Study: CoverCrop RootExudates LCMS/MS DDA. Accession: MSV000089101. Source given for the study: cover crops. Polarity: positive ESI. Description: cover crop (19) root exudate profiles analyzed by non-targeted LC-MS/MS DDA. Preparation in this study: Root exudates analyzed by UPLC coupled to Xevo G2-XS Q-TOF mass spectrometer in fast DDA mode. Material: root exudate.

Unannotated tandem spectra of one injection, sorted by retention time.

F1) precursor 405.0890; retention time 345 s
mz,intensity
149.023,18
189.054,9
207.066,70
208.069,4
208.082,3
265.107,100
266.110,12
305.105,3
324.137,2

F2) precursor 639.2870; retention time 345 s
mz,intensity
103.053,3
120.081,45
146.061,35
147.064,3
177.105,3
180.139,13
208.134,38
233.091,5
251.102,100
252.108,8
327.206,8
353.189,8
458.230,12
459.235,4

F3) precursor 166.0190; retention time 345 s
mz,intensity
65.040,50
77.039,79
79.055,18
79.060,10
93.033,18
103.016,9
105.034,19
109.054,7
121.030,100
122.033,6
139.052,9
148.040,9
149.023,49
152.065,11

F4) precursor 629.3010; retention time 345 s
mz,intensity
120.081,60
121.084,3
146.061,45
156.142,5
177.101,3
184.134,52
247.109,13
265.118,100
266.121,9
282.118,4
303.206,7
329.189,8
430.235,4
448.247,12

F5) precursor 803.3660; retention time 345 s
mz,intensity
444.212,22
476.203,18
488.204,8
506.213,42
507.221,8
687.341,17
719.329,54
720.329,13
720.353,10
731.333,14
749.340,100
750.343,45
785.366,9
803.357,9

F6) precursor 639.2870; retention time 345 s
mz,intensity
120.082,58
146.061,27
180.135,5
180.144,7
207.068,5
208.134,45
233.092,6
251.103,100
252.104,10
252.118,6
327.209,8
353.188,8
458.224,6
459.232,6

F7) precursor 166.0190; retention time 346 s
mz,intensity
65.037,22
65.043,21
75.026,6
77.039,38
79.051,9
79.056,18
93.032,8
103.019,7
105.034,10
121.029,100
122.032,5
139.052,11
148.040,10
149.023,37

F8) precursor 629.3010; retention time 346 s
mz,intensity
120.081,64
121.086,3
127.115,3
146.061,45
156.137,4
184.133,52
247.109,15
265.118,100
266.121,10
303.208,6
329.188,5
430.235,3
448.243,12
449.251,3

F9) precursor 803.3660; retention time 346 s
mz,intensity
244.135,9
444.212,19
476.204,21
488.204,12
506.212,45
542.234,8
687.338,12
688.347,9
719.328,45
720.335,19
731.338,10
749.339,100
750.345,50
785.358,9

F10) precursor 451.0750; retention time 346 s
mz,intensity
112.113,23
114.090,29
149.025,58
183.063,29
207.065,44
245.026,64
265.120,22
273.093,100
278.142,61
352.162,28
353.082,32
393.146,49
433.242,23
434.244,25

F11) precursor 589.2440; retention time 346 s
mz,intensity
146.061,51
149.097,8
178.123,94
203.081,46
206.117,100
207.066,10
265.108,8
282.114,8
293.129,6
327.136,9
355.085,13
413.124,63
414.130,11
589.246,8

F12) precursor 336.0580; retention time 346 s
mz,intensity
149.023,10
217.088,8
218.095,5
246.092,100
247.095,15
272.072,6
300.070,3
318.076,41
318.239,3
319.083,7

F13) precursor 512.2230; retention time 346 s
mz,intensity
83.086,10
100.113,100
101.113,3
149.021,15
207.066,39
265.108,9
336.179,2
365.127,12
397.121,2
423.212,2
430.176,2
431.167,2
433.191,2
495.281,3

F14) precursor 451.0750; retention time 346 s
mz,intensity
139.054,27
149.034,28
215.058,43
245.019,52
245.031,41
259.143,28
273.095,100
278.133,33
278.148,30
347.146,29
352.168,29
353.077,27
369.163,51
393.170,30

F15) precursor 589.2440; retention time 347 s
mz,intensity
107.086,4
146.061,44
149.098,12
178.123,88
179.127,5
203.082,35
206.118,100
207.067,4
207.124,7
282.115,6
293.130,5
327.132,5
413.125,21
414.129,5

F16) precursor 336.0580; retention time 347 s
mz,intensity
149.025,9
217.090,6
218.097,7
246.092,100
247.096,13
272.071,6
318.076,40
318.241,2
319.080,4

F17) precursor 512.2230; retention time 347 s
mz,intensity
83.086,7
83.091,5
100.112,100
101.115,7
101.122,3
149.025,14
190.109,3
207.066,33
242.146,3
265.107,4
363.242,3
365.122,64
430.202,3
488.252,3

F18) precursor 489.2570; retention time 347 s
mz,intensity
135.082,4
149.023,5
175.112,6
179.068,14
193.123,40
194.119,4
207.066,4
211.133,100
212.137,6
265.113,4
293.202,7
293.213,16
294.213,4
370.223,4

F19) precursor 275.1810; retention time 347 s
mz,intensity
83.083,12
83.090,21
84.046,51
105.074,6
111.056,100
112.052,22
129.071,6
146.089,5
166.124,47
176.118,9
193.132,53
193.142,40
194.132,16
229.098,6

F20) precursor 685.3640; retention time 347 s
mz,intensity
120.081,46
146.058,13
146.067,7
147.066,7
210.142,6
210.153,36
277.156,100
278.158,9
329.226,12
355.203,13
486.293,13
504.306,13
505.324,6
685.372,23

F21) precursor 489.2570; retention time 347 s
mz,intensity
135.076,8
175.112,5
179.066,14
193.117,15
193.124,37
194.133,6
207.065,7
211.133,100
212.137,11
226.145,4
293.214,26
294.216,4
309.181,4
489.254,13

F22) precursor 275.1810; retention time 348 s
mz,intensity
84.047,29
111.056,59
117.081,7
120.083,7
129.078,7
145.102,8
166.121,42
193.135,100
194.140,17
202.065,10
229.102,9
232.113,9
258.090,9
258.104,7

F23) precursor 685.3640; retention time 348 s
mz,intensity
120.082,86
146.060,21
207.063,11
210.148,51
277.157,100
292.130,12
293.126,9
329.218,10
329.236,16
413.124,9
486.298,19
504.298,28
504.318,13
685.358,35

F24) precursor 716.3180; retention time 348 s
mz,intensity
129.066,51
130.050,4
131.049,11
146.060,100
147.075,22
216.139,22
244.133,75
245.136,8
292.129,73
293.129,5
389.183,5
473.207,6
535.254,78
536.258,24

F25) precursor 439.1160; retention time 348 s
mz,intensity
95.086,6
114.091,4
133.103,5
135.119,4
149.024,100
150.026,5
189.055,38
190.059,6
207.066,71
247.096,16
271.205,6
277.071,4
394.293,5
421.346,6

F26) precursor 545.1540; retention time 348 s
mz,intensity
102.055,4
128.072,2
149.024,29
189.056,8
207.066,68
208.068,6
265.111,3
297.041,24
355.081,100
356.084,14
413.123,16
444.129,7
456.125,3
528.154,2

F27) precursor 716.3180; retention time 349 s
mz,intensity
129.066,52
131.049,16
146.060,100
147.076,23
216.140,25
244.132,74
245.136,12
292.129,76
293.134,6
363.206,6
389.189,7
473.202,5
535.255,80
536.262,27

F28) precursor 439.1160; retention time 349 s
mz,intensity
95.085,5
149.023,100
150.029,6
157.050,7
189.054,55
190.060,6
201.164,3
207.066,72
208.068,4
247.098,17
265.033,4
265.109,6
273.230,3
394.292,3

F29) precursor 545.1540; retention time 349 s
mz,intensity
114.067,4
149.024,30
189.054,5
207.066,68
208.069,6
250.073,5
265.119,2
297.040,25
298.046,3
355.081,100
356.087,15
413.123,7
444.130,9
456.127,2

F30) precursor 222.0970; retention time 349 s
mz,intensity
140.070,4
165.069,10
179.084,4
191.073,3
192.081,3
194.099,7
206.095,16
206.103,6
207.105,100
208.109,15
220.112,11

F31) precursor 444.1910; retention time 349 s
mz,intensity
344.129,7
362.138,100
363.142,19

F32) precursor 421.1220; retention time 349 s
mz,intensity
121.029,3
133.028,5
149.024,100
150.027,7
189.055,83
190.060,7
191.072,7
207.066,62
208.068,4
247.097,36
248.102,3
277.071,69
278.072,7
335.113,9

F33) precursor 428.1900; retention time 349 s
mz,intensity
103.053,10
116.084,4
118.073,5
120.081,100
121.085,5
121.107,5
146.062,20
149.023,31
180.139,33
193.049,37
208.136,4
221.090,6
237.074,4
411.270,5

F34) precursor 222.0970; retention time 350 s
mz,intensity
165.070,13
166.079,7
179.085,5
192.083,5
206.097,17
207.104,100
208.110,11
220.112,9

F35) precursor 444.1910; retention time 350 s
mz,intensity
344.130,4
362.139,100
363.141,19

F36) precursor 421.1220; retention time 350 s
mz,intensity
127.042,4
133.030,8
149.023,100
150.027,3
157.051,3
189.055,82
190.060,6
191.072,9
207.065,56
208.070,6
247.096,32
277.071,75
278.074,8
335.113,9

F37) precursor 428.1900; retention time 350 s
mz,intensity
120.081,98
121.085,9
133.086,8
142.127,8
146.059,20
149.024,64
151.117,7
180.139,39
193.051,100
203.082,7
207.066,16
237.076,8
281.106,7
411.248,8

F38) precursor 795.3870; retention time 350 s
mz,intensity
222.149,3
274.119,16
385.212,3
393.176,4
411.185,3
437.183,12
538.231,7
539.213,3
556.240,100
557.244,25
676.335,3
777.383,10
778.377,6
795.393,22

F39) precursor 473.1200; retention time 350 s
mz,intensity
89.060,5
149.023,81
193.049,100
194.056,5
237.077,24
265.109,6
274.131,3
281.102,4
281.114,3
291.063,9
309.074,42
310.081,5
391.151,37
392.155,6

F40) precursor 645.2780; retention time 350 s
mz,intensity
120.081,83
121.085,5
131.050,31
146.061,17
188.071,73
189.077,6
207.062,4
265.110,4
277.156,100
278.159,12
307.142,9
333.121,3
464.219,10
602.299,3

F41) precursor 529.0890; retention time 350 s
mz,intensity
98.073,24
114.096,17
118.085,15
149.030,42
207.066,100
214.152,14
215.118,63
266.114,22
288.132,15
359.157,16
381.093,62
448.171,21
500.927,17
512.210,20

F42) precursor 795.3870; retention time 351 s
mz,intensity
274.120,15
385.211,4
411.188,5
437.183,12
438.194,3
538.231,6
539.214,3
556.240,100
557.242,21
676.332,3
777.377,6
777.409,3
778.378,7
795.394,28

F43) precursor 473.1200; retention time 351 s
mz,intensity
149.024,79
193.050,100
194.049,4
194.059,4
237.078,21
265.105,5
265.118,4
274.132,4
281.107,6
291.064,11
309.073,66
310.078,7
391.149,65
392.151,15

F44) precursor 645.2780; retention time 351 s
mz,intensity
103.057,6
120.081,68
131.051,17
146.061,17
160.075,5
188.071,65
207.064,10
208.077,6
265.105,7
277.154,100
278.160,11
303.131,8
307.144,8
645.280,8

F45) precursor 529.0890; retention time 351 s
mz,intensity
98.072,33
149.020,26
197.146,17
207.066,100
215.117,68
249.185,16
265.106,61
293.206,15
370.168,26
391.172,15
436.238,18
447.164,17
468.366,17
471.135,15

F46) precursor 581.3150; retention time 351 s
mz,intensity
114.091,3
116.082,3
133.096,2
149.020,3
167.034,2
180.148,3
198.161,9
207.063,13
207.073,6
265.109,6
299.209,100
300.210,11
564.401,2
581.313,49

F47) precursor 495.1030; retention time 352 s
mz,intensity
100.112,17
149.025,58
199.151,16
207.067,100
214.159,94
258.996,20
265.106,73
266.115,15
281.108,11
317.034,14
397.240,16
413.210,14
414.179,12
477.249,20

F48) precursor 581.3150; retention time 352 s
mz,intensity
79.059,4
116.085,5
149.025,12
168.149,3
180.152,5
198.161,13
207.068,20
282.186,3
299.208,100
300.209,9
300.220,3
492.163,3
564.289,3
581.312,59

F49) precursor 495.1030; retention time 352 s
mz,intensity
114.093,21
139.113,15
149.025,33
207.067,81
212.096,14
214.155,100
258.991,43
265.109,80
273.090,20
273.105,18
319.701,19
414.150,18
419.064,15
478.151,14

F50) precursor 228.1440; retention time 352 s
mz,intensity
170.098,2
184.112,23
185.119,7
198.129,7
199.136,100
200.140,14
213.151,40
214.153,4

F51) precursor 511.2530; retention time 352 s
mz,intensity
86.097,29
149.026,11
189.092,10
200.090,11
207.065,30
217.122,28
231.103,17
248.129,100
265.106,10
265.156,37
293.151,22
321.139,9
398.192,42
406.233,28

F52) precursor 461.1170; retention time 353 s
mz,intensity
149.024,52
152.054,3
152.063,3
157.055,4
189.054,4
207.066,35
208.069,3
215.091,9
215.099,4
237.074,3
247.060,4
265.108,100
266.112,9
287.090,7

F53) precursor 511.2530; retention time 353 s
mz,intensity
86.097,41
149.029,21
199.114,15
207.061,22
207.072,25
217.118,17
231.103,19
248.129,100
265.112,16
265.155,25
398.183,24
398.200,40
406.235,40
511.251,19

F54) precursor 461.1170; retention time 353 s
mz,intensity
149.024,48
150.029,3
152.063,3
157.050,6
161.061,2
189.056,5
207.066,36
215.091,10
247.057,5
265.108,100
266.106,7
266.118,3
287.092,7
403.107,3

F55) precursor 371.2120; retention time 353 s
mz,intensity
112.114,3
149.021,5
149.027,9
202.129,3
207.077,5
209.110,3
235.143,4
247.045,3
272.110,3
272.166,3
289.163,5
290.118,100
291.121,4
326.202,5

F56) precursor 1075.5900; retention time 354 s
mz,intensity
309.120,4
405.352,10
406.358,3
423.362,100
424.365,25
441.374,16
581.383,14
582.388,5
599.394,20
600.399,7
749.451,4
767.459,3
929.512,11
930.515,6

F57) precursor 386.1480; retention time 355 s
mz,intensity
260.107,56
261.110,9
286.086,92
287.091,12
304.097,100
305.101,14

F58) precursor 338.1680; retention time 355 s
mz,intensity
108.044,23
164.099,11
164.109,18
192.102,100
210.112,36
220.099,16
238.111,25
256.141,14
257.126,13
292.187,15
293.197,15
302.185,16
320.187,40
321.198,14

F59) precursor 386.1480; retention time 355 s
mz,intensity
260.108,65
261.111,8
286.086,95
287.092,13
304.097,100
305.101,13

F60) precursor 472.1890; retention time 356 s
mz,intensity
149.025,21
160.073,2
193.050,23
237.079,5
372.131,3
390.134,100
391.137,17

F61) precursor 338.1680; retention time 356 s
mz,intensity
105.032,33
108.046,28
111.040,33
149.097,31
192.104,47
256.137,37
257.132,52
276.252,47
292.237,47
292.251,100
293.166,54
302.208,31
320.190,31
320.264,65

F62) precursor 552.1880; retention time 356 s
mz,intensity
89.058,3
89.062,4
133.087,4
149.024,100
150.030,2
193.050,48
194.052,3
237.076,20
281.103,59
282.105,7

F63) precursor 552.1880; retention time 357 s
mz,intensity
89.060,7
133.089,5
149.024,100
150.028,5
193.050,47
194.054,3
237.077,24
238.086,2
281.102,63
282.107,8
473.148,5

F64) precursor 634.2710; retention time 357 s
mz,intensity
89.056,5
89.061,6
100.113,100
101.118,3
124.080,4
133.088,19
146.097,4
155.100,4
175.102,4
177.108,7
207.064,11
265.119,5
293.212,21
293.227,5

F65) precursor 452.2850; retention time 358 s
mz,intensity
110.074,86
149.023,14
156.077,100
179.025,14
179.035,50
207.063,37
238.148,14
296.147,33
388.300,13
406.309,81
407.305,42
434.325,15
435.250,23
435.319,22

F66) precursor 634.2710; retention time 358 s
mz,intensity
89.056,7
89.062,11
100.112,100
133.088,20
177.101,6
177.120,8
207.069,16
265.109,10
281.117,9
293.214,25
293.234,6
616.272,7
617.283,10
634.270,16

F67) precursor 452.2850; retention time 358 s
mz,intensity
110.074,32
149.023,52
156.077,93
179.031,41
207.066,34
318.101,16
349.082,20
353.083,22
394.275,16
406.311,100
407.300,24
434.251,18
434.309,21
435.167,18

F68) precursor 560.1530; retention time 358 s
mz,intensity
114.095,19
149.022,37
207.065,100
208.066,12
210.156,10
265.111,30
293.212,14
339.794,14
404.175,13
413.128,14
423.464,10
514.145,10
542.248,15
543.270,10

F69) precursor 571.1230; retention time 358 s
mz,intensity
365.121,86
366.126,6
513.136,100
514.141,17

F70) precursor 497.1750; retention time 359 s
mz,intensity
114.093,35
149.024,65
157.050,16
189.056,28
196.169,6
207.066,100
210.151,11
215.094,9
228.162,7
247.098,42
248.104,6
265.108,35
268.214,9
341.243,7

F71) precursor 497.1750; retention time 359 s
mz,intensity
114.091,24
149.024,63
157.051,18
189.054,27
207.065,100
208.071,7
215.094,11
228.163,7
247.096,37
265.109,29
268.214,8
277.069,7
296.244,8
397.307,10

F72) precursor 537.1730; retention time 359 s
mz,intensity
149.023,5
189.056,3
207.065,20
229.048,3
265.107,100
266.111,10
273.096,15
323.152,2
479.154,4

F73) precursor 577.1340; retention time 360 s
mz,intensity
149.023,16
157.052,5
171.005,4
179.032,19
207.066,52
208.070,4
229.047,88
230.048,4
265.108,100
266.112,13
363.070,5
385.092,7
403.100,16
461.140,10

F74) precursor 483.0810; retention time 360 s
mz,intensity
79.060,29
114.088,54
114.097,37
149.024,60
207.069,70
210.150,38
213.198,39
231.057,36
363.076,100
364.080,34
385.107,32
401.159,47
401.208,26
410.313,27

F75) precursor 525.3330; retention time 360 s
mz,intensity
105.069,19
149.024,42
184.069,16
184.078,17
189.169,18
207.065,51
215.184,20
265.110,58
327.135,34
409.206,22
421.349,18
428.328,19
444.148,100
507.266,17

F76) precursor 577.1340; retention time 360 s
mz,intensity
149.023,14
157.051,5
171.005,3
179.033,22
207.065,52
208.072,3
229.047,94
230.053,5
265.108,100
266.113,7
345.064,4
403.103,17
461.140,11
559.147,4

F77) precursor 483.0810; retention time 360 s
mz,intensity
114.091,63
196.169,48
207.074,32
210.147,31
229.045,31
229.074,27
241.048,34
268.215,27
362.115,25
363.069,100
363.087,31
364.100,30
385.114,26
393.211,28

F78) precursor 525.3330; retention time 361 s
mz,intensity
104.105,26
104.111,37
149.022,45
175.146,22
184.071,65
207.064,70
247.106,17
265.107,74
281.103,62
303.086,28
327.130,35
428.329,55
444.145,100
508.300,28

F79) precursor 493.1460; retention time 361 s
mz,intensity
149.023,31
171.065,5
189.057,2
193.048,3
207.066,24
229.069,20
265.107,100
266.112,9
269.100,35
270.102,3
287.087,3
287.102,2

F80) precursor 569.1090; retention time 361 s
mz,intensity
100.114,14
149.022,28
179.036,9
207.065,85
229.047,100
265.109,64
317.062,28
355.084,18
363.071,17
375.104,46
381.124,10
413.121,27
413.137,12
421.106,11

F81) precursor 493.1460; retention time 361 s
mz,intensity
149.024,32
171.066,8
189.057,2
193.050,3
207.066,25
229.070,19
265.107,100
266.113,10
269.100,46
270.103,5
287.091,5

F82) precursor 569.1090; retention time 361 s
mz,intensity
100.113,26
149.025,38
207.067,83
229.048,100
265.106,53
265.122,23
317.055,12
317.067,34
355.081,11
363.077,16
375.103,58
413.128,41
414.126,11
421.117,12

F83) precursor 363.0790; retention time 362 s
mz,intensity
99.009,3
121.029,6
149.024,100
150.027,6
189.055,13
207.066,26
208.069,2

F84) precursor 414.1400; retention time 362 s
mz,intensity
91.058,5
118.064,30
118.072,14
119.072,9
120.080,13
136.080,7
146.060,100
182.080,5
188.077,6
205.100,5
236.112,4
249.084,5
265.089,6
357.219,6

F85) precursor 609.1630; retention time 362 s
mz,intensity
103.042,19
149.019,17
149.028,62
193.053,17
207.065,54
208.067,16
265.107,19
269.100,29
281.102,13
295.089,21
309.077,17
403.103,100
404.101,32
493.171,66

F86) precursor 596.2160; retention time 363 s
mz,intensity
89.060,11
133.086,4
149.023,100
150.027,5
193.050,14
237.076,13
281.102,32
282.106,3
325.130,2
473.144,45
474.148,9

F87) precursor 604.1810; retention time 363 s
mz,intensity
207.066,100

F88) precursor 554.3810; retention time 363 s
mz,intensity
114.092,100
149.021,25
207.068,40
228.163,36
265.115,44
296.250,28
324.756,33
324.769,26
341.241,25
352.789,32
361.817,27
416.322,30
481.865,28
554.379,26

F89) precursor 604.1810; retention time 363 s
mz,intensity
603.194,13
604.197,100
604.261,1
604.284,1
604.328,1
604.389,1

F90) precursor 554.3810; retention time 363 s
mz,intensity
100.114,29
114.096,100
149.027,60
207.070,44
210.150,55
265.109,40
268.218,27
268.715,26
324.771,35
325.260,30
341.243,38
341.260,36
352.796,31
481.862,34

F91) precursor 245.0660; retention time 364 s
mz,intensity
115.056,9
139.053,12
163.121,11
163.130,8
202.078,100
203.082,20
215.087,55
216.092,23
217.094,12
217.105,27
226.079,62
227.085,59
228.094,30
230.072,12
